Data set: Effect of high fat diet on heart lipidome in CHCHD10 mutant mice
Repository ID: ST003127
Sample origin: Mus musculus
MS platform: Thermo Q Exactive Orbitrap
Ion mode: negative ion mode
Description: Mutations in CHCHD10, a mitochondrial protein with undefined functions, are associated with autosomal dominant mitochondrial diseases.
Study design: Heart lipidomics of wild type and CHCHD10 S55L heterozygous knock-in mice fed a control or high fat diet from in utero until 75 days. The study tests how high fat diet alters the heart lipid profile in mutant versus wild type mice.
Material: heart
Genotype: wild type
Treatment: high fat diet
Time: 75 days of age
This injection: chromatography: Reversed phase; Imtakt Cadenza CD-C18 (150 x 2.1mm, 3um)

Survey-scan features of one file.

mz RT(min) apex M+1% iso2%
987.478 14.43 1.5e5 39 -
1010.481 14.43 1.3e5 53 -
915.478 14.43 1.1e5 53 57
977.476 14.43 7.6e4 41 -
653.297 14.43 6.3e4 - -
1078.468 14.43 5.5e4 62 -
852.574 14.43 4.7e4 - -
1002.448 14.43 4.1e4 - -
956.438 14.43 3.9e4 - -
955.492 14.43 3.8e4 - -
998.447 14.43 3.6e4 - -
942.496 14.45 3.4e5 60 21
1307.599 14.45 1.2e5 71 -
1061.491 14.45 1.2e5 - -
766.539 14.45 4.8e4 - -
1056.468 14.45 4.5e4 - -
1123.449 14.45 4.3e4 - -
958.471 14.45 4.0e4 - -
793.502 14.47 2.8e5 49 26
736.493 14.47 1.7e5 36 7
878.497 14.47 1.3e5 49 -
826.552 14.47 1.1e5 - -
763.509 14.47 8.6e4 - -
1009.474 14.47 7.3e4 - -
634.882 14.47 7.2e4 - -
1329.580 14.47 3.9e4 - -
1165.721 14.49 7.3e4 69 -
895.484 14.49 4.4e4 - -
1213.743 14.49 4.0e4 79 -
1050.440 14.51 6.9e4 73 -
946.483 14.51 3.9e4 - -
986.463 14.51 3.8e4 - -
1077.459 14.51 3.7e4 - -
1087.496 14.53 1.3e5 55 -
1035.483 14.53 9.2e4 - -
816.518 14.53 4.8e4 - -
982.453 14.53 4.4e4 - -
602.892 14.53 4.1e4 - -
913.458 14.53 3.6e4 - -
633.885 14.53 3.5e4 - -
1019.509 14.55 3.9e5 62 -
941.492 14.55 1.8e5 - -
1013.492 14.55 1.7e5 54 15
768.498 14.55 1.6e5 63 10
916.533 14.55 1.1e5 58 -
967.496 14.55 1.1e5 - -
1081.481 14.55 1.1e5 63 -
1003.495 14.55 9.4e4 56 -
981.506 14.55 6.4e4 44 -
893.535 14.55 6.2e4 - -
220.886 14.55 5.7e4 - -
1028.464 14.55 5.3e4 67 -
1053.490 14.55 4.4e4 - -
1067.431 14.55 4.2e4 - -
1027.473 14.55 4.2e4 - -
807.539 14.55 4.0e4 - -
1071.480 14.55 3.9e4 - -
1172.471 14.55 3.9e4 - -
889.521 14.55 3.9e4 - -
635.883 14.55 3.8e4 - -
651.950 14.55 3.7e4 - -
271.227 14.55 3.6e4 - -
890.450 14.55 3.3e4 - -
997.515 14.55 3.3e4 - -
821.534 14.57 2.9e5 59 19
828.481 14.57 2.3e5 57 -
1036.498 14.57 1.5e5 59 24
845.470 14.57 9.9e4 44 12
248.922 14.57 7.8e4 - -
1104.485 14.57 7.6e4 56 -
896.466 14.57 6.9e4 - -
983.461 14.57 5.9e4 - -
804.519 14.57 5.7e4 47 -
1024.462 14.57 5.2e4 103 80
764.499 14.57 4.3e4 - -
299.919 14.57 4.2e4 - -
473.282 14.57 4.2e4 - -
1261.719 14.57 3.9e4 - -
1030.481 14.57 3.8e4 - -
1288.737 14.59 6.4e4 61 -
1155.484 14.59 5.2e4 48 25
690.005 14.59 4.3e4 - -
1265.734 14.59 4.2e4 - -
964.456 14.59 3.8e4 - -
984.484 14.59 3.5e4 - -
1271.748 14.61 2.3e5 73 -
842.515 14.61 1.3e5 50 19
806.535 14.61 7.7e4 - -
1149.465 14.61 5.8e4 47 -
1339.735 14.61 4.1e4 75 -
1197.748 14.63 2.0e5 82 28
924.577 14.63 1.8e5 56 16
797.535 14.63 1.2e5 - -
737.439 14.63 9.8e4 50 -
791.517 14.63 8.3e4 60 -
1103.470 14.63 5.1e4 - -
754.428 14.63 4.9e4 - -
732.446 14.63 4.4e4 - -
897.471 14.63 4.4e4 - -
396.146 14.63 3.4e4 - -
805.425 14.65 4.7e4 45 -
1118.427 14.65 3.7e4 57 -
242.943 14.65 3.6e4 - -
909.553 14.67 2.9e5 55 20
977.541 14.67 4.2e4 - -
446.377 14.75 7.0e4 33 -
804.481 14.75 5.3e4 38 -
693.472 14.77 6.1e4 - -
853.535 14.77 4.9e4 50 -
271.055 14.77 3.6e4 - -
497.167 14.77 3.3e4 - -
782.499 14.79 3.8e5 44 15
918.498 14.79 1.6e5 67 22
904.534 14.79 1.1e5 45 -
891.479 14.79 5.2e4 47 35
917.485 14.79 5.1e4 - -
1315.606 14.79 5.0e4 - -
985.466 14.79 4.8e4 - -
748.514 14.79 4.5e4 - -
986.483 14.79 4.4e4 - -
901.507 14.81 4.5e5 40 -
969.492 14.81 1.1e5 55 -
1122.511 14.81 5.0e4 78 -
963.477 14.81 4.4e4 - -
972.521 14.81 3.8e4 - -
749.518 14.81 3.8e4 - -
907.535 14.81 3.8e4 - -
900.577 14.82 4.8e5 54 17
995.495 14.82 5.3e4 - -
917.568 14.82 4.9e4 - -
1004.187 14.82 4.1e4 - -
1064.481 14.82 3.8e4 - -
1116.492 14.84 7.0e4 57 -
832.551 14.84 4.2e4 - -
992.643 14.84 4.1e4 - -
898.486 14.84 3.9e4 - -
908.519 14.86 2.4e5 - -
1003.524 14.86 1.9e5 - -
970.520 14.86 1.1e5 59 -
998.490 14.86 9.1e4 - -
997.508 14.86 7.7e4 - -
1038.500 14.86 7.7e4 - -
911.519 14.86 4.2e4 - -
242.176 14.86 4.0e4 - -
1061.483 14.86 3.7e4 - -
569.024 14.86 3.3e4 - -
935.537 14.88 4.8e5 52 17
1048.506 14.88 1.5e5 60 -
964.540 14.88 8.2e4 - -
1071.510 14.88 7.3e4 56 -
1070.495 14.88 6.5e4 - -
968.564 14.88 6.3e4 45 -
965.521 14.88 5.4e4 - -
1367.979 14.88 4.1e4 - -
782.533 14.88 3.5e4 - -
980.518 14.90 2.4e5 51 26
902.531 14.90 2.4e5 56 -
1054.524 14.90 1.8e5 83 30
1002.510 14.90 1.1e5 - -
976.506 14.90 9.4e4 40 -
212.643 14.90 9.3e4 - -
996.502 14.90 6.5e4 - -
991.640 14.90 6.2e4 - -
212.768 14.90 4.5e4 - -
1028.535 14.90 4.4e4 - -
1106.481 14.90 3.9e4 40 -
851.217 14.90 3.6e4 - -
212.894 14.90 3.4e4 - -
934.522 14.92 2.7e5 - -
695.466 14.92 2.3e5 49 -
790.541 14.92 1.9e5 53 -
1004.530 14.92 1.0e5 44 -
1037.491 14.92 8.3e4 - -
999.492 14.92 8.0e4 96 -
910.514 14.92 7.6e4 - -
1065.493 14.92 6.2e4 - -
1109.474 14.92 4.6e4 - -
989.544 14.92 4.3e4 - -
1032.528 14.92 4.3e4 - -
306.077 14.92 3.8e4 - -
254.065 14.92 3.8e4 - -
1012.497 14.92 3.7e4 - -
763.453 14.92 3.3e4 - -
830.496 14.94 9.2e4 46 -
1066.480 14.94 8.7e4 45 -
1063.491 14.94 4.6e4 - -
943.496 14.94 4.1e4 - -
341.004 14.94 3.7e4 - -
893.489 14.94 3.4e4 - -
944.510 14.96 1.1e5 58 -
1041.487 14.96 3.8e4 - -
930.544 14.96 3.3e4 - -
995.507 14.98 1.2e5 - -
895.534 14.98 1.0e5 - -
807.503 14.98 5.5e4 - -
649.954 14.98 3.8e4 - -
726.531 14.98 3.4e4 - -
927.522 15.00 4.7e5 47 14
989.491 15.00 4.7e4 - -
204.401 15.00 3.8e4 - -
